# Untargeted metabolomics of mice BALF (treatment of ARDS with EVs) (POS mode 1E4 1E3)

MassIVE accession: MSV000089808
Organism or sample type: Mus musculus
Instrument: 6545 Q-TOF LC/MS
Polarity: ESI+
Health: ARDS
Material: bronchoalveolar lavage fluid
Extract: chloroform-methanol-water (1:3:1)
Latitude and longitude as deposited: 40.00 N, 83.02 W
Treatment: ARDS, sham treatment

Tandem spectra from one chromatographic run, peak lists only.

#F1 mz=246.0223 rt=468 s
* 58.0665 [100]
* 88.0737 [39]
* 88.9506 [59]
* 102.9277 [61]
* 137.0923 [29]
* 140.0650 [17]
* 151.9232 [64]
* 175.9344 [21]
* 177.9821 [32]
* 189.8843 [30]
* 195.9444 [69]
* 195.9854 [67]
* 199.9662 [30]
* 210.1379 [84]
* 228.1572 [26]

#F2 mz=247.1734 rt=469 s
* 84.9608 [3]
* 87.1029 [2]
* 142.9822 [5]
* 157.1838 [1]
* 182.9340 [6]
* 186.9943 [1]
* 187.0600 [1]
* 200.8957 [2]
* 214.9174 [26]
* 214.9688 [8]
* 214.9886 [7]
* 228.1639 [2]
* 228.8985 [3]
* 229.0128 [3]
* 229.1672 [3]
* 229.2503 [1]
* 237.8907 [9]
* 247.1728 [100]

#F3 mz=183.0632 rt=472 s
* 84.9600 [25]
* 92.9987 [19]
* 100.9499 [16]
* 103.0130 [100]
* 118.9232 [16]
* 119.0067 [17]
* 122.9862 [23]
* 124.9638 [7]
* 133.0303 [19]
* 136.9308 [66]
* 137.0953 [30]
* 138.9602 [23]
* 139.0374 [6]
* 142.0658 [27]
* 146.9595 [15]
* 150.9537 [14]
* 165.0036 [12]
* 183.0659 [25]

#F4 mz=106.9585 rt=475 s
* 59.0072 [47]
* 60.9840 [4]
* 74.9307 [82]
* 75.0022 [100]
* 75.0482 [2]
* 77.0190 [31]
* 77.0516 [1]
* 79.0546 [6]
* 83.0070 [3]
* 88.9536 [24]
* 89.0197 [21]

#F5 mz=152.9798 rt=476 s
* 61.0135 [8]
* 88.9519 [26]
* 116.9324 [25]
* 116.9871 [7]
* 120.9342 [17]
* 120.9483 [9]
* 120.9803 [100]
* 121.0034 [39]
* 121.0439 [33]
* 122.9706 [28]
* 124.0105 [9]
* 133.0222 [9]
* 134.9677 [19]
* 135.0253 [37]
* 136.9318 [35]
* 138.9672 [24]
* 143.9182 [16]
* 152.9809 [95]

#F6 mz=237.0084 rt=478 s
* 84.9596 [74]
* 101.1150 [25]
* 119.0097 [26]
* 146.0608 [21]
* 160.9905 [33]
* 176.9041 [23]
* 181.8712 [24]
* 190.9440 [22]
* 191.0428 [20]
* 192.9409 [43]
* 200.9686 [15]
* 204.9823 [100]
* 205.0806 [22]
* 206.9089 [16]
* 210.1643 [17]
* 218.9353 [60]
* 218.9718 [18]
* 218.9903 [17]

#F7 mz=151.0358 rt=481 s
* 59.0751 [7]
* 60.9845 [10]
* 68.9810 [15]
* 70.9797 [7]
* 73.0042 [23]
* 83.9771 [9]
* 86.9564 [32]
* 89.0002 [44]
* 90.9026 [17]
* 100.9539 [13]
* 101.0140 [20]
* 103.0139 [100]
* 106.9828 [4]
* 118.9763 [4]
* 119.0078 [23]
* 122.9489 [10]
* 123.0073 [4]
* 133.0235 [12]

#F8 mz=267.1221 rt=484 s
* 69.0332 [30]
* 85.0284 [26]
* 136.9304 [37]
* 184.8296 [22]
* 188.9417 [20]
* 194.8930 [53]
* 194.9112 [23]
* 203.0549 [31]
* 205.1200 [74]
* 205.9122 [26]
* 209.1150 [49]
* 216.9061 [44]
* 216.9454 [60]
* 220.8842 [21]
* 221.0297 [30]
* 221.0493 [30]
* 250.1106 [19]
* 267.1219 [100]

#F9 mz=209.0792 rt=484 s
* 88.0502 [22]
* 88.9519 [19]
* 97.0990 [24]
* 116.9310 [14]
* 123.0823 [57]
* 131.0052 [14]
* 144.9597 [20]
* 148.9139 [24]
* 158.9901 [21]
* 164.9473 [13]
* 172.9545 [29]
* 190.8619 [9]
* 190.9440 [8]
* 191.0066 [23]
* 191.0701 [100]
* 191.1548 [18]
* 191.1870 [10]
* 209.0760 [52]

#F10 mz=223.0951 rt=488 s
* 116.9685 [2]
* 137.0642 [4]
* 152.9812 [11]
* 161.0336 [12]
* 161.0589 [1]
* 172.9397 [3]
* 178.0774 [3]
* 190.9098 [3]
* 190.9451 [11]
* 190.9874 [7]
* 191.0495 [4]
* 191.1788 [2]
* 191.9466 [9]
* 204.8966 [10]
* 205.0033 [9]
* 206.9324 [13]
* 206.9474 [8]
* 223.0956 [100]

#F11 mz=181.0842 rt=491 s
* 68.9961 [2]
* 84.9586 [5]
* 93.0155 [2]
* 116.9865 [6]
* 133.0261 [1]
* 134.9432 [3]
* 148.9699 [1]
* 149.0101 [15]
* 152.9511 [2]
* 152.9911 [1]
* 162.9370 [11]
* 162.9670 [2]
* 162.9919 [4]
* 163.0626 [1]
* 163.0719 [1]
* 165.9511 [2]
* 166.0158 [3]
* 181.0843 [100]

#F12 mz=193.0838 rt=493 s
* 56.9634 [15]
* 58.9581 [11]
* 68.9816 [41]
* 84.9596 [100]
* 93.0689 [9]
* 100.9319 [17]
* 100.9746 [12]
* 122.9435 [13]
* 131.0084 [59]
* 133.0105 [18]
* 136.9467 [16]
* 143.0017 [16]
* 147.8588 [7]
* 172.9391 [12]
* 174.9536 [14]
* 174.9745 [18]
* 175.9010 [18]
* 193.0838 [14]

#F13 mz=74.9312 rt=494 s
* 50.9732 [3]
* 66.0785 [1]
* 66.4776 [4]
* 74.9310 [100]

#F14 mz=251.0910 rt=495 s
* 58.0647 [28]
* 84.9593 [36]
* 106.9589 [17]
* 117.0303 [22]
* 122.0944 [28]
* 126.9726 [29]
* 182.9967 [20]
* 188.8944 [27]
* 188.9232 [30]
* 188.9450 [24]
* 190.9390 [24]
* 193.0827 [100]
* 200.8010 [19]
* 200.9623 [39]
* 200.9989 [20]
* 204.9048 [34]
* 214.9411 [23]
* 251.0892 [22]

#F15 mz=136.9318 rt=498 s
* 70.9793 [1]
* 76.9277 [8]
* 92.9667 [4]
* 93.9716 [16]
* 94.0063 [1]
* 94.0231 [1]
* 103.0025 [2]
* 104.9356 [15]
* 104.9551 [2]
* 106.0349 [8]
* 116.9836 [2]
* 118.9173 [8]
* 119.0101 [29]
* 119.0523 [1]
* 128.0669 [5]
* 136.9315 [100]

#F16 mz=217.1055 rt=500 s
* 86.9568 [5]
* 136.9352 [3]
* 160.9188 [17]
* 180.9095 [9]
* 184.8862 [7]
* 184.9380 [7]
* 185.0077 [94]
* 185.0471 [34]
* 185.0997 [2]
* 186.9502 [2]
* 190.0139 [19]
* 192.9273 [5]
* 198.9356 [24]
* 198.9846 [19]
* 199.0269 [10]
* 203.0097 [12]
* 207.9317 [29]
* 217.1051 [100]

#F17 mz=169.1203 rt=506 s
* 60.9351 [7]
* 60.9845 [11]
* 77.0047 [14]
* 88.9975 [17]
* 90.9006 [10]
* 90.9489 [61]
* 106.9980 [2]
* 111.0423 [13]
* 118.9202 [29]
* 118.9342 [11]
* 119.0080 [24]
* 120.9801 [25]
* 130.9457 [7]
* 133.0207 [8]
* 136.9302 [100]
* 138.0423 [4]
* 140.9540 [15]
* 150.9910 [17]

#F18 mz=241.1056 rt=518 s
* 57.0702 [15]
* 70.0748 [23]
* 148.9558 [27]
* 156.9574 [21]
* 157.0889 [23]
* 159.1168 [19]
* 166.8934 [21]
* 169.0555 [34]
* 172.9306 [17]
* 172.9520 [24]
* 192.9705 [14]
* 195.0942 [21]
* 202.8900 [22]
* 208.9484 [19]
* 222.9032 [16]
* 222.9794 [18]
* 223.0585 [14]
* 241.1058 [100]

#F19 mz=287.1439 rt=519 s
* 74.0935 [18]
* 83.0180 [15]
* 111.0519 [21]
* 130.1597 [87]
* 164.9294 [29]
* 177.0535 [17]
* 180.9414 [14]
* 205.0541 [34]
* 222.9179 [19]
* 236.9332 [15]
* 241.0949 [17]
* 242.9199 [19]
* 250.9118 [52]
* 254.9699 [19]
* 255.0204 [17]
* 268.9032 [25]
* 268.9635 [15]
* 287.1426 [100]

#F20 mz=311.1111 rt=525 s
* 83.0111 [48]
* 84.9603 [28]
* 123.0798 [27]
* 167.1151 [45]
* 179.9145 [31]
* 193.0483 [58]
* 198.1321 [35]
* 207.0960 [56]
* 209.1651 [44]
* 225.0734 [52]
* 232.9505 [30]
* 233.0286 [39]
* 234.8818 [30]
* 251.0891 [76]
* 253.1441 [48]
* 260.9518 [66]
* 260.9933 [33]
* 279.0342 [100]

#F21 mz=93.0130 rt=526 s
* 60.9491 [3]
* 62.9798 [3]
* 75.0033 [13]
* 76.9688 [3]
* 84.9597 [6]
* 90.9957 [3]
* 93.0134 [100]

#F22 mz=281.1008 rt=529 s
* 153.0252 [5]
* 153.0546 [11]
* 159.0279 [11]
* 170.9011 [7]
* 190.8714 [4]
* 193.0851 [13]
* 198.9302 [27]
* 199.0225 [4]
* 207.0652 [6]
* 212.9443 [29]
* 216.9420 [14]
* 216.9936 [4]
* 221.0124 [9]
* 223.0927 [4]
* 230.9133 [5]
* 230.9572 [58]
* 251.1474 [9]
* 281.1020 [100]

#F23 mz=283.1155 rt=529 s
* 107.0481 [23]
* 125.0194 [37]
* 164.9866 [7]
* 167.1056 [7]
* 175.0049 [5]
* 191.0661 [30]
* 193.0862 [6]
* 197.0800 [7]
* 211.0589 [100]
* 220.2378 [4]
* 220.8632 [4]
* 223.1345 [3]
* 232.8698 [10]
* 250.9223 [13]
* 251.0948 [8]
* 251.1225 [13]
* 264.9466 [9]
* 265.1017 [8]

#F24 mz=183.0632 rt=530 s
* 51.9399 [17]
* 56.9636 [14]
* 68.9829 [24]
* 82.9789 [13]
* 84.9578 [20]
* 103.0140 [20]
* 108.9635 [17]
* 118.9200 [26]
* 119.0109 [19]
* 121.0050 [6]
* 123.0017 [16]
* 124.9908 [11]
* 125.9339 [40]
* 133.0258 [45]
* 135.9284 [29]
* 136.9337 [100]
* 138.9114 [31]
* 164.8742 [13]

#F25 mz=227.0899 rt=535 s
* 57.0691 [30]
* 58.9611 [21]
* 68.9814 [19]
* 82.0614 [23]
* 84.9586 [100]
* 110.0608 [22]
* 118.0844 [15]
* 141.0527 [45]
* 147.0812 [18]
* 150.9170 [18]
* 154.1232 [13]
* 164.8885 [13]
* 167.9402 [19]
* 178.9023 [31]
* 188.9419 [28]
* 194.9376 [25]
* 208.8793 [14]
* 227.0932 [24]

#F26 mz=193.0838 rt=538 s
* 84.9599 [5]
* 97.1006 [5]
* 133.8901 [3]
* 146.9799 [6]
* 160.9143 [2]
* 160.9514 [1]
* 160.9899 [6]
* 161.0232 [10]
* 164.9089 [4]
* 173.0403 [1]
* 174.9740 [5]
* 176.9062 [4]
* 176.9292 [1]
* 193.0851 [100]

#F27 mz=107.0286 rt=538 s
* 59.0059 [29]
* 68.9807 [2]
* 74.9312 [36]
* 74.9570 [1]
* 75.0021 [100]
* 75.0485 [2]
* 75.0580 [3]
* 77.0158 [6]
* 78.9218 [14]
* 84.9567 [8]
* 89.0203 [14]
* 91.0530 [7]
* 107.0304 [8]

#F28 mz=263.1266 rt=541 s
* 80.9467 [12]
* 84.9601 [42]
* 106.0705 [13]
* 114.1117 [13]
* 122.9751 [11]
* 156.8897 [9]
* 160.9358 [17]
* 163.0312 [10]
* 180.9693 [10]
* 198.9404 [41]
* 212.9467 [34]
* 216.8855 [9]
* 216.9432 [7]
* 217.1272 [9]
* 227.8778 [8]
* 231.0611 [7]
* 231.8744 [7]
* 263.1275 [100]

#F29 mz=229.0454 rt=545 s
* 59.0484 [61]
* 84.9598 [56]
* 116.0531 [50]
* 123.0284 [14]
* 125.0958 [22]
* 151.9063 [42]
* 154.9480 [22]
* 163.9216 [11]
* 166.9689 [23]
* 178.9752 [64]
* 179.0539 [100]
* 183.0728 [8]
* 184.1947 [26]
* 184.9250 [37]
* 196.9840 [34]
* 200.9906 [50]
* 211.0018 [48]
* 229.0460 [30]

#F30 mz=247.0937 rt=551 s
* 84.9596 [71]
* 84.9950 [16]
* 86.0953 [19]
* 129.0233 [44]
* 140.9164 [64]
* 164.9593 [27]
* 166.9809 [19]
* 170.9268 [46]
* 173.0477 [55]
* 180.9922 [17]
* 182.9960 [16]
* 193.9053 [17]
* 196.9355 [20]
* 196.9878 [31]
* 197.0584 [13]
* 210.9995 [32]
* 214.9162 [27]
* 247.0903 [100]

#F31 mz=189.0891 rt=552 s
* 61.0386 [35]
* 75.0966 [3]
* 76.9296 [100]
* 76.9693 [3]
* 84.9604 [95]
* 114.9186 [71]
* 115.0130 [59]
* 121.0098 [55]
* 121.0398 [6]
* 122.9669 [33]
* 125.1459 [9]
* 126.9616 [9]
* 137.0564 [77]
* 138.9604 [36]
* 140.9739 [64]
* 142.9460 [47]
* 158.9445 [34]

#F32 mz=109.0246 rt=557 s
* 64.9748 [1]
* 76.9288 [10]
* 79.0141 [36]
* 79.0595 [1]
* 84.9612 [11]
* 88.9509 [1]
* 92.9659 [6]
* 92.9846 [6]
* 93.0070 [1]
* 109.0249 [100]

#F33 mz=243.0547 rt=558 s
* 134.9409 [19]
* 183.0350 [14]
* 191.9170 [18]
* 192.9375 [14]
* 199.0906 [11]
* 206.8826 [9]
* 206.9898 [9]
* 207.0325 [10]
* 210.8384 [8]
* 210.8774 [10]
* 210.9089 [13]
* 210.9498 [69]
* 211.0321 [100]
* 214.8568 [7]
* 222.9222 [11]
* 224.9484 [9]
* 225.0150 [24]
* 225.0367 [19]

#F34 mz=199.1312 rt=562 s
* 69.0334 [4]
* 84.9598 [25]
* 116.9283 [5]
* 120.9517 [10]
* 123.0795 [4]
* 125.0946 [4]
* 135.0210 [15]
* 138.9635 [16]
* 148.9589 [5]
* 150.9648 [7]
* 152.9040 [7]
* 162.9342 [4]
* 163.0399 [4]
* 176.9084 [11]
* 180.9513 [9]
* 181.0052 [9]
* 181.0582 [5]
* 199.1322 [100]

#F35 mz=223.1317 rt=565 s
* 84.9598 [65]
* 128.9441 [31]
* 140.9935 [9]
* 144.9353 [15]
* 148.9384 [6]
* 150.0306 [10]
* 153.0202 [42]
* 157.0019 [36]
* 164.9184 [57]
* 172.9330 [100]
* 179.1569 [18]
* 187.0224 [38]
* 190.9441 [15]
* 190.9821 [34]
* 191.0163 [23]
* 191.0635 [6]
* 192.2275 [4]
* 205.0065 [60]

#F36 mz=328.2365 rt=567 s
* 81.0661 [7]
* 85.0305 [5]
* 94.0512 [6]
* 152.0737 [6]
* 154.0634 [5]
* 160.9911 [6]
* 191.0694 [4]
* 224.0150 [9]
* 240.8630 [7]
* 251.1759 [71]
* 255.1227 [5]
* 268.1161 [4]
* 268.2022 [100]
* 278.9468 [4]
* 282.9034 [4]
* 292.9177 [11]
* 310.0310 [5]
* 310.9805 [5]

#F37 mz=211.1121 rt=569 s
* 56.9678 [34]
* 84.9591 [43]
* 121.9828 [22]
* 128.1249 [32]
* 134.9385 [41]
* 146.9576 [16]
* 147.0193 [27]
* 148.9982 [34]
* 150.9656 [28]
* 153.0214 [34]
* 164.9721 [15]
* 166.9407 [19]
* 167.1039 [22]
* 174.8785 [16]
* 178.9839 [34]
* 182.9290 [32]
* 192.9474 [39]
* 211.1131 [100]

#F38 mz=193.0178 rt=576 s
* 56.9419 [5]
* 56.9635 [5]
* 74.9298 [3]
* 84.9592 [38]
* 100.9335 [4]
* 114.9850 [4]
* 116.9634 [4]
* 117.0028 [100]
* 122.9275 [4]
* 129.0010 [6]
* 131.0100 [24]
* 132.9862 [8]
* 145.0295 [13]
* 160.9918 [94]
* 161.0156 [10]
* 164.9295 [5]
* 178.9984 [5]
* 182.9301 [8]

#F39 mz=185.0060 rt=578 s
* 105.0085 [15]
* 106.9716 [29]
* 109.0367 [40]
* 113.0216 [19]
* 120.9538 [55]
* 120.9749 [46]
* 121.0032 [62]
* 122.9690 [100]
* 126.9866 [28]
* 134.9448 [9]
* 134.9809 [7]
* 136.9839 [91]
* 137.0355 [20]
* 140.9791 [19]
* 149.1349 [24]
* 152.9802 [31]
* 156.8876 [8]
* 166.9991 [28]

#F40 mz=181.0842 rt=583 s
* 84.9594 [100]
* 88.9527 [11]
* 93.0117 [22]
* 111.0400 [5]
* 112.9650 [9]
* 116.9324 [7]
* 116.9838 [5]
* 118.9432 [2]
* 133.0091 [16]
* 134.9395 [12]
* 134.9692 [11]
* 136.9303 [15]
* 144.9241 [7]
* 146.9176 [21]
* 148.9680 [5]
* 148.9993 [7]
* 152.9516 [2]
* 163.0107 [5]

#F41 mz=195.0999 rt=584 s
* 56.9654 [7]
* 74.9314 [7]
* 76.9290 [9]
* 84.9600 [100]
* 98.9836 [7]
* 109.1033 [8]
* 116.9332 [9]
* 116.9465 [6]
* 130.9042 [20]
* 130.9632 [13]
* 133.0067 [8]
* 135.0459 [10]
* 146.9877 [6]
* 147.0195 [5]
* 163.0155 [7]
* 176.8740 [13]
* 177.0913 [11]
* 195.0978 [9]

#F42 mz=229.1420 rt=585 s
* 84.9579 [24]
* 86.0969 [14]
* 123.1145 [26]
* 148.9684 [13]
* 151.0574 [30]
* 154.8935 [15]
* 164.9114 [26]
* 171.9283 [35]
* 174.9058 [31]
* 178.9342 [54]
* 178.9757 [26]
* 180.9872 [15]
* 186.1042 [28]
* 189.9625 [16]
* 196.9876 [60]
* 197.0454 [15]
* 210.9995 [27]
* 229.1427 [100]

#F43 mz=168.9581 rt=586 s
* 84.9562 [8]
* 104.9283 [8]
* 111.9830 [3]
* 118.9188 [6]
* 134.9415 [8]
* 134.9633 [7]
* 136.8816 [7]
* 136.9325 [100]
* 137.0169 [10]
* 138.9793 [6]
* 141.0024 [6]
* 150.9722 [6]
* 150.9913 [5]
* 151.0346 [53]
* 152.0322 [5]
* 152.9141 [10]
* 166.9991 [6]
* 168.9594 [48]

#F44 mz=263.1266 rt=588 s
* 84.9590 [12]
* 91.0515 [10]
* 109.1028 [11]
* 164.9836 [6]
* 195.0367 [15]
* 198.9352 [23]
* 202.9388 [8]
* 211.9942 [17]
* 212.9513 [15]
* 226.8288 [8]
* 226.9634 [9]
* 230.8546 [15]
* 230.9565 [13]
* 230.9757 [19]
* 244.8835 [6]
* 244.9690 [6]
* 245.9682 [6]
* 263.1254 [100]

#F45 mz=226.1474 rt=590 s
* 152.1025 [6]
* 175.9875 [2]
* 181.1216 [5]
* 184.0999 [1]
* 194.0445 [5]
* 194.8864 [4]
* 194.9404 [10]
* 208.0952 [1]
* 216.9242 [1]
* 226.1474 [100]

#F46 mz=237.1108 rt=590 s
* 81.9606 [43]
* 84.9602 [84]
* 109.0329 [77]
* 126.9687 [39]
* 144.9369 [31]
* 146.9324 [35]
* 160.8977 [64]
* 172.9379 [100]
* 175.8545 [61]
* 187.9181 [30]
* 188.9893 [35]
* 190.9385 [44]
* 192.9428 [62]
* 204.9859 [38]
* 205.0225 [44]
* 216.9398 [35]
* 218.9365 [56]
* 237.1111 [98]

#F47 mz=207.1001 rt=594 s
* 57.0683 [27]
* 80.9472 [39]
* 81.0025 [2]
* 84.9591 [33]
* 88.9980 [100]
* 89.0360 [5]
* 90.9762 [51]
* 107.0089 [75]
* 112.9662 [40]
* 156.9091 [50]
* 156.9747 [10]
* 170.9581 [10]
* 184.1241 [15]
* 203.0331 [9]

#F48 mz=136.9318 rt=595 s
* 75.0035 [4]
* 76.9298 [6]
* 81.0671 [6]
* 92.9615 [5]
* 106.9662 [5]
* 108.0304 [5]
* 116.9875 [5]
* 118.9194 [8]
* 119.0065 [8]
* 119.0599 [1]
* 127.9512 [2]
* 128.0327 [8]
* 128.0823 [1]
* 136.9330 [100]

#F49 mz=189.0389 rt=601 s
* 70.9819 [20]
* 71.0473 [38]
* 84.9578 [55]
* 86.9584 [76]
* 101.0578 [26]
* 112.9003 [19]
* 114.9173 [20]
* 126.9658 [22]
* 127.0004 [44]
* 134.9411 [100]
* 148.0410 [34]
* 152.9792 [21]
* 156.9007 [19]
* 156.9706 [29]
* 158.9848 [26]
* 161.0260 [52]
* 170.9474 [32]
* 184.8278 [19]

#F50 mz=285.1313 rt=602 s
* 79.0535 [24]
* 84.9576 [12]
* 140.1409 [24]
* 140.9489 [10]
* 181.0818 [14]
* 190.8921 [14]
* 197.0772 [13]
* 198.9354 [24]
* 206.0000 [9]
* 215.8909 [12]
* 220.8575 [13]
* 221.9189 [15]
* 224.8543 [9]
* 225.0188 [13]
* 234.9329 [22]
* 234.9805 [15]
* 242.8628 [22]
* 285.1318 [100]

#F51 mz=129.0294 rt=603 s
* 52.9468 [4]
* 55.9321 [14]
* 56.9425 [34]
* 56.9635 [10]
* 68.9825 [26]
* 76.9937 [3]
* 78.0376 [3]
* 79.0142 [29]
* 79.0403 [1]
* 83.0084 [15]
* 83.9308 [1]
* 84.9602 [20]
* 84.9956 [3]
* 85.0264 [18]
* 96.9402 [3]
* 97.0045 [100]
* 100.9531 [2]

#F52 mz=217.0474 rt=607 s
* 81.0690 [32]
* 84.9632 [68]
* 87.0620 [31]
* 104.0340 [64]
* 125.0914 [11]
* 127.0026 [62]
* 136.9864 [74]
* 139.0043 [29]
* 140.9555 [35]
* 152.9568 [88]
* 166.9347 [52]
* 166.9599 [10]
* 166.9975 [100]
* 170.9312 [66]
* 180.9694 [21]
* 181.0169 [38]
* 185.0263 [52]
* 190.9087 [46]

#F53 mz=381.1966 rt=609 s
* 94.8720 [1]
* 265.2153 [2]
* 277.0899 [2]
* 283.1903 [4]
* 312.9804 [1]
* 316.9676 [3]
* 327.8383 [1]
* 348.9817 [7]
* 349.0956 [1]
* 350.2026 [4]
* 362.9727 [2]
* 362.9970 [2]
* 363.0307 [3]
* 363.0885 [1]
* 365.0997 [4]
* 365.9245 [2]
* 373.2074 [5]
* 381.1949 [100]

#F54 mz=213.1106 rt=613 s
* 72.0819 [54]
* 84.9577 [60]
* 88.0789 [50]
* 118.9171 [16]
* 125.0447 [71]
* 133.0061 [30]
* 134.8984 [38]
* 134.9389 [41]
* 134.9526 [13]
* 141.0758 [10]
* 162.9299 [88]
* 163.0202 [59]
* 169.0795 [34]
* 177.0321 [100]
* 180.9502 [13]
* 181.0821 [38]
* 182.9379 [62]
* 213.1131 [13]

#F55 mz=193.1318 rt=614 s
* 56.9655 [50]
* 74.9510 [42]
* 84.9575 [77]
* 88.9527 [36]
* 93.0676 [31]
* 96.9435 [32]
* 101.0174 [56]
* 102.9374 [71]
* 103.0128 [87]
* 116.9613 [37]
* 119.0875 [34]
* 124.9906 [64]
* 129.9744 [27]
* 131.0116 [100]
* 132.1019 [29]
* 132.9019 [54]
* 161.9952 [24]
* 193.1286 [85]

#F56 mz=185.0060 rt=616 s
* 69.0687 [29]
* 84.9577 [16]
* 88.9496 [14]
* 104.9657 [20]
* 106.9760 [55]
* 120.9549 [14]
* 122.9692 [93]
* 135.0177 [21]
* 136.9842 [100]
* 137.0340 [40]
* 138.9368 [11]
* 141.9435 [26]
* 148.9620 [19]
* 152.9005 [14]
* 152.9819 [36]
* 156.8895 [14]
* 162.0262 [14]
* 176.0198 [34]

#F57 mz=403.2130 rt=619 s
* 233.0803 [5]
* 334.1981 [2]
* 341.1965 [2]
* 344.8862 [2]
* 349.2028 [3]
* 359.1703 [3]
* 366.9007 [2]
* 367.4320 [2]
* 370.8795 [3]
* 371.8502 [3]
* 371.9100 [2]
* 381.7043 [3]
* 383.9390 [3]
* 384.8814 [3]
* 384.9112 [2]
* 385.9953 [2]
* 395.2242 [4]
* 403.2122 [100]

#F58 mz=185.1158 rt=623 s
* 134.9770 [4]
* 136.9928 [7]
* 152.9468 [5]
* 152.9799 [15]
* 153.0293 [3]
* 154.8701 [1]
* 163.1330 [1]
* 166.9961 [17]
* 167.0484 [16]
* 170.9876 [4]
* 185.1153 [100]

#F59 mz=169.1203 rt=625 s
* 76.9259 [21]
* 79.0527 [20]
* 84.9596 [16]
* 88.9970 [12]
* 90.9488 [15]
* 91.9473 [9]
* 104.9977 [3]
* 108.9703 [30]
* 118.9202 [90]
* 119.0090 [71]
* 119.9566 [4]
* 122.9495 [29]
* 123.9402 [10]
* 126.9656 [16]
* 133.0248 [21]
* 136.9315 [100]
* 137.0194 [35]
* 138.9799 [3]

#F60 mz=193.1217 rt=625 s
* 72.0428 [33]
* 84.9599 [100]
* 86.9618 [10]
* 100.9980 [9]
* 116.9752 [11]
* 116.9994 [16]
* 128.9534 [11]
* 131.0086 [20]
* 134.0290 [12]
* 143.0442 [17]
* 143.9342 [24]
* 146.8741 [19]
* 161.0193 [23]
* 163.0066 [10]
* 170.8999 [33]
* 174.9642 [14]
* 175.0035 [9]
* 193.1219 [25]
